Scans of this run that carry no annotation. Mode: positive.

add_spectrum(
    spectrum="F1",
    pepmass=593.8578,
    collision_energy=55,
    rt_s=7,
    data={85.9129: 93, 204.0265: 77, 334.0900: 96, 434.0817: 88, 522.6839: 100}
)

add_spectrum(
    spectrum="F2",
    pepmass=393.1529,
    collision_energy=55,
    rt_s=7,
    data={242.1426: 100, 250.3111: 99, 283.1118: 91, 341.0402: 95}
)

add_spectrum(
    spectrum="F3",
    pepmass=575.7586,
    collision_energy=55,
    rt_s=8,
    data={50.0442: 65, 81.9990: 73, 247.8357: 92, 290.1747: 100, 319.8892: 87}
)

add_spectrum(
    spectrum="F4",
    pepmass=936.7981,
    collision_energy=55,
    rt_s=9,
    data={82.0843: 69, 165.8849: 79, 288.6812: 80, 631.0572: 100, 675.6711: 90, 737.8152: 85}
)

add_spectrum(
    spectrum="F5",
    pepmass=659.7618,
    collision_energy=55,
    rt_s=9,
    data={66.9177: 79, 67.6233: 64, 132.5568: 71, 141.4106: 90, 152.8722: 94, 195.4558: 74, 310.5486: 100, 548.1746: 79}
)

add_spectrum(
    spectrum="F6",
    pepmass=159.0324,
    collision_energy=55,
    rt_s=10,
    data={66.1015: 81, 75.0917: 100, 85.8347: 96, 106.6460: 94}
)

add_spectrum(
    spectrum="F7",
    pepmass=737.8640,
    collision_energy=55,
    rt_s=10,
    data={52.0657: 77, 53.9667: 69, 98.0986: 97, 274.0796: 77, 533.6396: 100}
)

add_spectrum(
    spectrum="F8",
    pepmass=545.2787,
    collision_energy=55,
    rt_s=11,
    data={83.0119: 81, 149.1761: 89, 265.9739: 100, 362.1772: 96}
)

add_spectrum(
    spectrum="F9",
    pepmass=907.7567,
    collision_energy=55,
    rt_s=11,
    data={65.3484: 70, 74.4302: 64, 76.3928: 65, 76.7702: 75, 85.3299: 66, 89.8275: 100, 129.6971: 69, 138.9047: 76, 211.2275: 91, 366.6900: 75}
)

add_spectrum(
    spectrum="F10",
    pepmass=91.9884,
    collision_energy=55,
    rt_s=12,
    data={51.5578: 88, 51.8629: 96, 56.6998: 77, 58.6874: 85, 62.8105: 100, 63.5122: 96, 81.3000: 97}
)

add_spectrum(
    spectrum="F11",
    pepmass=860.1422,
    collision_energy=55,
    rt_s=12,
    data={60.2279: 91, 63.0713: 81, 64.7746: 92, 66.6602: 91, 75.4472: 93, 100.5225: 92, 105.6852: 100}
)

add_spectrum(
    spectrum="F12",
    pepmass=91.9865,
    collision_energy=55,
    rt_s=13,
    data={56.6709: 93, 60.5123: 93, 60.9514: 97, 69.6775: 90, 90.1760: 100}
)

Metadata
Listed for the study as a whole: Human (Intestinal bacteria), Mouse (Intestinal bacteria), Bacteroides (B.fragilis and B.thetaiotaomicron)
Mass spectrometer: Thermo Q-Exactive HF
Study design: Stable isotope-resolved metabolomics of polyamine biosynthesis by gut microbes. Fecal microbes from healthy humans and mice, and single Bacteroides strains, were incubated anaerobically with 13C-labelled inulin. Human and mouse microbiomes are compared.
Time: 24 h
Method: Fmoc-derivatization-LC-HRMS
Material: culture medium supernatant
Treatment: 13C-labelled inulin tracer
Dataset: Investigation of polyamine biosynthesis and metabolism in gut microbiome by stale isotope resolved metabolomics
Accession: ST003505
